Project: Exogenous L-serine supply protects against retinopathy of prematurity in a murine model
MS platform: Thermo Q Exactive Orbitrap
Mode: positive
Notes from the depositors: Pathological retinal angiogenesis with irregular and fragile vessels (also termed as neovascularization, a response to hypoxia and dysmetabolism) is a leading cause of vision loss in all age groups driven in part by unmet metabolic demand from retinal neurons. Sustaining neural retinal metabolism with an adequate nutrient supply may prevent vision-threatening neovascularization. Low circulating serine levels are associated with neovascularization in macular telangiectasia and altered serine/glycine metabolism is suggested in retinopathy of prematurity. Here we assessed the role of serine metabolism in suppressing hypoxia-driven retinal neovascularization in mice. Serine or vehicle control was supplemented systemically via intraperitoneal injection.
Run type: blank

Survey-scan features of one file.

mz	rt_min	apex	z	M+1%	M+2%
284.3301	3.37	2.2e4	-	-	-
648.3785	3.37	2.1e4	-	-	-
141.0768	3.37	2.1e4	-	-	-
101.0348	3.37	2.0e4	-	-	-
326.8427	3.37	1.7e4	-	-	-
333.2047	3.37	1.6e4	-	-	-
136.0754	3.37	1.5e4	-	-	-
241.1425	3.37	1.4e4	-	-	-
115.0503	3.37	1.4e4	-	-	-
144.1016	3.37	1.3e4	-	-	-
225.1097	3.37	1.3e4	-	-	-
249.1478	3.37	1.3e4	-	-	-
234.9110	3.37	1.2e4	-	-	-
157.0855	3.37	1.1e4	-	-	-
78.3693	3.37	1.0e4	-	-	-
184.1074	3.37	9.4e3	-	-	-
155.0810	3.37	8.8e3	-	-	-
177.0541	3.39	4.8e4	-	-	-
343.9507	3.39	4.0e4	-	-	-
235.1797	3.39	4.0e4	-	-	-
172.1149	3.39	3.9e4	-	-	-
175.1324	3.39	3.5e4	-	-	-
103.0505	3.39	3.4e4	-	-	-
123.1167	3.39	3.4e4	-	-	-
185.1167	3.39	3.3e4	-	-	-
267.0341	3.39	3.3e4	-	-	-
218.2107	3.39	3.1e4	-	-	-
166.0205	3.39	3.0e4	-	-	-
197.1166	3.39	2.9e4	-	-	-
223.0628	3.39	2.7e4	-	-	-
149.0957	3.39	2.4e4	-	-	-
267.1583	3.39	2.4e4	-	-	-
169.1218	3.39	2.3e4	-	-	-
190.0567	3.39	2.2e4	-	-	-
230.1392	3.39	2.2e4	-	-	-
126.0912	3.39	2.1e4	-	-	-
155.0923	3.39	2.0e4	-	-	-
215.1272	3.39	2.0e4	-	-	-
116.0819	3.39	2.0e4	-	-	-
331.0628	3.39	1.9e4	-	-	-
